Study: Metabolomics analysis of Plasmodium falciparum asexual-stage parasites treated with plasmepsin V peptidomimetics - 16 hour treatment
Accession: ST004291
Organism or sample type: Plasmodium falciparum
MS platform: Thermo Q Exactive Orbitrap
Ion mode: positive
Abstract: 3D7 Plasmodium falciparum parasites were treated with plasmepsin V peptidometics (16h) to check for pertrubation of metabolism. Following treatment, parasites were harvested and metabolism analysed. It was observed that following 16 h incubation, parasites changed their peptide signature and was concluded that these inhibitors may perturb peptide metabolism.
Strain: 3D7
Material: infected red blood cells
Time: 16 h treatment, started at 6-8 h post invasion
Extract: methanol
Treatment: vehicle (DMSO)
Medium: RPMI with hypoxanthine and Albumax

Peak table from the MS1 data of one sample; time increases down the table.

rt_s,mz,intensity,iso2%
11,1032.748,5.2e4,-
11,1095.250,4.1e4,-
14,874.302,4.4e4,-
15,539.846,4.4e4,-
15,304.248,3.8e4,-
17,790.320,4.3e4,-
18,1083.755,5.4e4,-
19,128.934,7.2e4,-
20,1063.747,5.1e4,-
20,927.784,4.7e4,-
20,499.827,4.6e4,-
20,1012.737,4.2e4,-
21,128.943,4.8e4,-
21,227.151,4.1e4,-
22,128.962,5.0e4,-
22,340.190,4.8e4,-
22,128.937,4.8e4,-
22,227.138,4.3e4,-
26,130.966,8.5e4,-
26,251.164,7.8e4,-
27,843.801,3.9e4,-
27,128.967,3.9e4,-
30,199.169,4.9e4,-
31,227.151,4.3e4,-
31,581.837,3.7e4,-
32,790.319,4.6e4,-
32,759.319,4.3e4,-
32,1137.738,3.9e4,-
33,128.943,4.7e4,-
33,854.292,3.9e4,-
34,495.882,4.5e4,-
35,706.338,3.7e4,-
36,327.008,4.9e4,-
36,128.972,3.8e4,-
37,413.288,5.1e4,-
37,1262.710,5.1e4,-
37,1200.716,5.1e4,-
38,128.963,5.0e4,-
38,1116.733,4.8e4,-
39,791.792,3.7e4,-
